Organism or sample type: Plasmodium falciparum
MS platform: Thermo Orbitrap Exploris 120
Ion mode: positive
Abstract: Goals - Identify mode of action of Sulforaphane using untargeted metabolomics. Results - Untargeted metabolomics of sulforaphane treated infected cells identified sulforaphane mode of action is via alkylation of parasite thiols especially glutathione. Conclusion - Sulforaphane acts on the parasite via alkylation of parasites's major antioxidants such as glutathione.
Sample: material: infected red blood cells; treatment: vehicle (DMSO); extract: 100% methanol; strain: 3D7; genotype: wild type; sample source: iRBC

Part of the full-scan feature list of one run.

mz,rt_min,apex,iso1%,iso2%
182.081,9.98,2.8e6,-,-
162.112,10.01,2.4e7,-,-
327.130,10.02,1.0e7,16,-
385.129,10.02,9.8e6,15,-
596.217,10.02,5.2e6,23,8
234.077,10.11,3.3e6,-,-
75.502,10.13,3.0e6,-,-
182.081,10.16,1.6e7,9,-
118.123,10.16,6.1e6,-,-
90.091,10.16,3.7e6,-,-
171.113,10.16,2.6e6,-,-
246.181,10.17,6.5e6,11,-
104.071,10.17,2.8e6,-,-
461.272,10.22,8.3e6,18,3
441.202,10.25,7.0e6,19,4
230.114,10.26,2.6e7,9,-
118.123,10.31,4.7e6,-,-
258.110,10.32,8.6e6,8,-
118.086,10.32,2.8e6,-,-
348.070,10.34,2.4e7,10,2
559.158,10.34,1.3e7,-,-
214.091,10.34,7.4e6,7,-
360.224,10.34,2.6e6,-,-
73.791,10.36,3.9e6,-,-
184.073,10.37,4.6e6,-,-
813.685,10.37,2.8e6,-,-
664.117,10.39,8.2e7,-,-
332.562,10.39,2.1e7,22,-
239.139,10.39,7.0e6,13,-
666.122,10.39,4.3e6,-,-
542.069,10.39,3.5e6,15,-
212.095,10.43,1.8e8,-,-
665.120,10.43,2.1e7,-,-
198.124,10.43,6.6e6,9,-
184.073,10.43,6.1e6,5,-
90.091,10.43,3.7e6,-,-
436.746,10.43,2.3e6,47,-
123.055,10.48,7.2e6,-,-
104.071,10.48,2.8e6,-,-
490.251,10.49,2.6e6,-,-
233.113,10.54,2.5e6,-,-
473.120,10.55,1.7e7,14,3
118.123,10.58,3.7e6,-,-
75.502,10.58,3.2e6,-,-
184.073,10.60,3.5e6,-,-
340.259,10.67,1.1e8,-,-
258.110,10.67,7.7e7,8,1
234.077,10.69,5.4e6,-,-
280.092,10.69,2.6e6,8,-
338.182,10.72,2.4e6,16,-
701.494,10.74,4.3e6,-,-
104.071,10.77,3.0e6,-,-
118.086,10.77,2.9e6,-,-
90.091,10.78,4.0e6,-,-
205.068,10.78,2.9e6,6,-
497.199,10.78,2.4e6,25,-
123.055,10.84,2.5e6,-,-
519.179,10.86,8.4e6,16,-
251.070,10.86,4.0e6,10,6
215.618,10.87,8.8e6,-,-
615.175,10.87,7.0e6,-,-
132.065,10.87,4.1e6,-,-
75.502,10.87,3.0e6,-,-
308.091,10.89,1.4e8,11,5
404.214,10.90,6.7e6,15,-
430.230,10.92,5.5e6,20,-
330.073,10.92,4.3e6,13,-
296.172,10.93,2.8e6,14,-
90.091,10.96,3.8e6,7,-
132.077,10.98,4.4e7,-,-
132.066,10.99,2.3e7,4,-
498.402,10.99,3.7e6,-,-
491.157,11.01,5.6e6,16,4
75.502,11.04,3.0e6,-,-
120.065,11.06,7.0e6,5,-
132.077,11.09,2.6e8,-,-
184.080,11.10,3.6e6,-,-
184.079,11.12,9.6e6,-,-
148.060,11.13,6.6e6,-,-
550.206,11.13,4.2e6,18,-
133.074,11.13,3.2e6,-,-
249.108,11.15,7.0e6,9,-
367.139,11.16,1.6e8,11,2
315.143,11.16,2.2e7,12,2
202.078,11.16,5.0e6,13,-
75.502,11.16,3.2e6,-,-
184.073,11.18,1.2e9,5,1
132.077,11.18,2.8e8,4,-
427.106,11.18,5.4e6,-,-
185.071,11.18,3.5e6,9,13
86.096,11.18,3.0e6,-,-
343.165,11.21,5.5e6,12,5
395.161,11.22,1.4e7,12,3
184.069,11.22,9.1e6,-,-
130.050,11.25,8.2e6,-,-
90.055,11.25,5.3e6,-,-
132.077,11.27,1.4e8,-,-
184.068,11.27,7.7e6,-,-
471.159,11.27,4.4e6,13,8
302.135,11.27,2.6e6,19,-
148.060,11.28,7.3e7,-,-
184.077,11.28,8.0e6,-,-
214.084,11.28,6.9e6,6,-
186.078,11.30,8.6e6,-,-
453.149,11.30,2.9e6,15,12
262.051,11.31,2.8e7,4,3
156.077,11.33,2.5e7,7,-
244.166,11.33,9.3e6,12,-
149.064,11.33,4.0e6,17,-
102.055,11.33,3.6e6,-,-
75.502,11.33,2.8e6,-,-
489.115,11.34,1.1e7,16,3
214.091,11.34,3.3e6,-,-
213.098,11.36,5.8e6,-,-
130.050,11.37,5.0e7,7,-
288.093,11.37,4.1e7,7,2
336.048,11.37,4.4e6,14,-
84.044,11.40,1.4e7,-,-
147.076,11.42,2.4e8,5,1
230.096,11.42,1.9e7,-,-
434.162,11.42,3.0e6,19,-
90.091,11.42,2.5e6,-,-
358.164,11.43,3.1e6,-,-
101.071,11.43,2.6e6,-,-
290.089,11.43,2.6e6,12,-
428.179,11.45,4.4e6,20,-
75.502,11.45,3.0e6,-,-
101.071,11.48,2.5e6,-,-
130.050,11.49,6.2e7,-,-
532.199,11.51,2.5e6,-,-
245.113,11.54,5.7e7,10,1
456.201,11.54,6.4e6,19,5
86.060,11.59,6.5e6,-,-
134.045,11.59,4.1e6,-,-
90.091,11.59,3.8e6,-,-
133.061,11.59,3.1e6,-,-
166.089,11.59,2.9e6,-,-
104.071,11.60,4.4e7,-,-
104.071,11.63,5.4e7,-,-
485.199,11.63,1.7e7,19,3
87.044,11.68,1.0e7,-,-
133.061,11.68,7.3e6,4,-
104.071,11.69,4.5e7,6,1
518.184,11.71,3.4e6,19,6
231.098,11.75,1.3e8,10,1
442.186,11.77,8.9e6,17,2
498.402,11.77,3.3e6,28,-
75.502,11.77,2.8e6,-,-
234.077,11.84,5.2e6,-,-
90.091,11.87,4.7e6,-,-
284.172,11.89,7.2e6,13,-
341.263,11.92,9.0e6,-,-
340.761,12.00,4.5e7,-,-
234.077,12.00,1.0e7,8,4
399.145,12.00,8.4e6,14,4
176.103,12.00,2.7e6,6,-
251.629,12.00,2.5e6,-,-
521.163,12.00,2.4e6,19,13
310.075,12.01,2.8e6,9,7
166.089,12.01,2.6e6,-,-
106.050,12.10,3.8e6,-,-
90.091,12.16,4.4e6,-,-
118.086,12.16,2.6e6,7,-
262.907,12.23,3.6e6,-,-
142.948,12.27,2.4e6,-,-
90.091,12.39,4.1e6,-,-
168.946,12.42,3.2e6,-,-
701.494,12.44,2.5e7,42,-
409.231,12.44,3.2e6,21,-
128.953,12.50,1.9e7,-,-
476.329,12.50,1.4e7,-,-
128.953,12.59,2.8e7,-,-
90.091,12.62,2.7e6,-,-
128.953,12.71,4.1e7,-,-
90.091,12.71,2.6e6,-,-
128.953,12.77,4.2e7,1,-
234.918,12.83,3.0e7,3,1
168.946,12.83,1.5e7,-,-
340.882,12.83,1.0e7,4,-
380.875,12.83,5.7e6,-,-
318.900,12.83,5.0e6,-,-
402.883,12.83,3.4e6,-,-
424.865,12.83,3.3e6,5,-
475.325,12.87,5.5e7,-,-
249.157,12.87,6.7e6,-,-
274.910,12.90,2.2e7,2,-
446.846,12.91,4.2e6,-,-
242.642,12.97,4.0e6,4,-
415.224,13.03,2.4e6,14,-
128.953,13.11,3.6e7,-,-
90.091,13.12,2.9e6,-,-
90.091,13.26,3.6e6,-,-
351.251,13.43,2.5e7,39,-
90.091,13.44,4.2e6,-,-
362.242,13.47,3.0e6,-,-
118.086,13.60,2.3e6,-,-
166.089,13.78,2.8e6,-,-
72.081,13.78,2.4e6,-,-
90.091,13.79,7.1e6,5,-
401.265,13.79,4.0e6,-,-
75.502,13.79,2.4e6,-,-
166.089,13.89,2.8e6,-,-
470.370,13.92,4.8e6,-,-
453.344,13.99,1.2e8,26,3
679.512,13.99,5.7e7,41,9
387.249,13.99,2.0e7,21,-
373.233,13.99,1.1e7,-,-
453.845,13.99,4.0e6,9,-
498.402,13.99,3.8e6,-,-
118.086,13.99,2.7e6,-,-
75.502,13.99,2.7e6,-,-
206.152,14.01,5.1e6,25,-
340.761,14.07,5.3e7,-,-
340.259,14.12,1.3e8,9,-
118.086,14.13,2.9e6,-,-
166.089,14.15,3.2e6,-,-
131.118,14.18,3.9e6,-,-
118.086,14.18,2.6e6,-,-
75.502,14.19,2.6e6,-,-
118.086,14.25,2.5e6,-,-
118.086,14.30,2.6e6,-,-
94.930,14.32,4.6e6,-,-
131.118,14.36,1.8e7,6,-
176.875,14.36,8.1e6,-,-
359.238,14.36,4.7e6,41,-
94.930,14.41,7.8e6,-,-
176.875,14.47,1.1e7,1,22
94.930,14.48,9.6e6,-,-
491.300,14.50,2.3e7,26,2
717.468,14.50,1.8e7,42,9
265.131,14.50,4.6e6,13,7
90.091,14.50,4.2e6,-,-
425.205,14.50,3.3e6,21,-
94.930,14.59,8.2e6,-,-
369.250,14.73,4.6e6,20,2
357.250,14.74,2.3e7,17,2
179.128,14.74,7.7e6,17,-
90.091,14.90,5.0e6,-,-
118.086,14.93,3.1e6,-,-
72.081,14.94,2.6e6,-,-
104.107,14.96,1.4e7,-,-
250.051,14.96,5.7e6,7,-
90.091,14.97,5.5e6,-,-
203.150,14.99,3.2e6,-,-
74.096,14.99,2.6e6,-,-
118.086,15.00,2.8e6,7,-
104.107,15.07,1.5e8,3,-
498.402,15.07,3.5e6,27,6
475.326,15.07,2.4e6,27,5
104.107,15.08,1.3e8,4,-
189.160,15.08,4.2e7,-,-
203.150,15.08,6.5e6,10,-
90.091,15.08,5.1e6,-,-
166.089,15.08,5.1e6,-,-
89.071,15.08,3.0e6,-,-
118.086,15.08,2.3e6,-,-
190.163,15.13,3.9e6,4,-
89.071,15.13,2.9e6,-,-
118.086,15.13,2.5e6,-,-
104.107,15.16,1.8e8,5,-
74.096,15.19,2.4e6,-,-
90.091,15.20,4.9e6,-,-
246.181,15.23,6.0e6,13,-
89.071,15.30,2.8e6,-,-
118.086,15.30,2.5e6,-,-
74.096,15.31,2.5e6,-,-
133.097,15.33,2.5e6,5,-
257.933,15.43,5.7e6,-,-
118.086,15.43,2.4e6,-,-
74.096,15.51,2.5e6,-,-
265.112,15.60,3.7e6,12,-
147.113,15.81,1.7e7,6,1
358.201,15.81,4.1e6,13,5
90.091,15.97,3.7e6,-,-
90.091,16.07,3.9e6,-,-
90.091,16.10,3.9e6,-,-
90.091,16.25,4.4e6,-,-
90.091,16.31,4.1e6,-,-
90.091,16.38,4.2e6,-,-
118.086,16.47,2.4e6,-,-
176.122,16.53,2.4e6,-,-
74.096,16.55,3.9e6,-,-
90.091,16.62,4.6e6,-,-
118.086,16.62,2.7e6,-,-
175.119,16.68,7.6e7,7,-
386.207,16.70,9.7e6,14,4
118.086,16.82,2.7e6,-,-
90.091,16.84,4.8e6,-,-
90.091,16.99,4.6e6,-,-
212.095,17.04,9.4e7,-,-
288.093,17.04,1.0e7,-,-
74.096,17.04,4.2e6,-,-
118.086,17.05,2.8e6,-,-
171.113,17.05,2.5e6,-,-
118.086,17.13,2.5e6,-,-
171.113,17.38,2.4e6,-,-
212.095,17.52,1.1e8,7,4
90.091,17.52,4.7e6,-,-
349.265,17.78,4.4e6,47,-
339.264,17.79,3.9e6,-,-
279.159,17.81,5.2e6,14,-
276.196,17.84,1.8e7,18,-
75.502,17.84,5.6e6,-,-
497.338,17.84,3.8e6,35,-
278.211,17.84,2.6e6,19,-
340.260,17.85,1.8e8,43,-
272.233,17.85,3.5e6,16,-
613.417,17.85,3.4e6,32,-
343.296,17.90,2.7e6,20,-
75.502,17.91,1.5e7,-,-
498.402,17.91,1.2e7,29,5
75.613,17.91,6.0e6,-,-
209.165,17.91,2.9e6,-,-
393.311,17.93,3.9e6,28,-
724.570,18.01,9.5e6,44,8
75.502,18.02,2.6e7,-,-
462.349,18.02,3.1e6,-,-
702.498,18.04,3.3e6,-,-
215.175,18.05,2.4e6,-,-
679.545,18.08,3.6e6,-,-
453.845,18.10,1.6e7,-,-
681.518,18.11,7.4e7,-,-
453.360,18.11,8.2e6,25,-
75.725,18.11,3.0e6,-,-
680.430,18.11,2.3e6,-,-
682.521,18.16,1.2e7,-,-
453.310,18.16,2.3e6,-,-
203.086,18.17,2.9e6,-,-
905.680,18.17,2.6e6,55,22
453.327,18.19,8.2e6,33,-
679.550,18.19,5.1e6,-,-
679.481,18.19,4.0e6,-,-
470.370,18.20,1.0e8,26,4
202.078,18.20,7.7e6,-,-
453.343,18.22,1.5e9,27,4
679.511,18.22,7.6e8,41,-
401.265,18.22,6.2e7,21,3
75.502,18.22,3.7e7,-,-
696.538,18.22,3.4e7,38,9
75.613,18.22,1.5e7,-,-
475.326,18.22,5.4e6,24,-
627.433,18.22,5.3e6,36,-
227.175,18.23,2.2e8,12,-
144.982,18.26,5.1e6,-,-
701.494,18.36,9.0e6,-,-
324.846,18.39,7.2e6,-,-
322.848,18.39,5.2e6,-,-
326.844,18.39,3.0e6,-,-
146.980,18.43,5.6e6,-,-
233.915,18.48,2.2e7,5,94
144.982,18.48,1.2e7,4,-
760.585,18.48,7.9e6,47,-
237.911,18.48,4.5e6,4,-
90.091,18.48,2.5e6,-,-
75.502,18.54,3.3e6,-,-
788.617,18.60,7.1e6,-,-
813.685,18.65,5.3e6,-,-
789.620,18.65,3.7e6,-,-
814.688,18.69,2.8e6,-,-
162.149,18.69,2.3e6,10,-
228.179,18.72,7.1e6,-,-
75.502,18.77,3.1e6,-,-
228.179,18.95,6.3e6,-,-
81.045,19.07,2.9e6,-,-
75.502,19.12,3.2e6,-,-
81.045,19.21,2.8e6,-,-
144.982,19.23,3.8e6,-,-
75.502,19.26,3.0e6,-,-
75.502,19.43,3.3e6,-,-
75.502,19.56,3.2e6,-,-
75.502,19.68,3.4e6,-,-
75.502,19.73,3.3e6,-,-
144.982,19.73,2.8e6,-,-
81.045,19.79,3.1e6,-,-
144.982,19.82,3.1e6,-,-
75.502,19.84,3.3e6,-,-
144.982,19.90,2.6e6,-,-
75.502,19.99,3.4e6,-,-
81.045,20.10,3.3e6,-,-
75.502,20.11,3.6e6,-,-
144.982,20.11,2.7e6,-,-
144.982,20.25,2.5e6,-,-
75.502,20.34,3.4e6,-,-
144.982,20.42,2.8e6,-,-
75.502,20.45,3.4e6,-,-
228.179,20.54,6.7e6,-,-
81.045,20.72,3.2e6,-,-
75.502,20.77,3.4e6,-,-
81.045,20.92,3.4e6,-,-
162.149,20.92,2.7e6,-,-
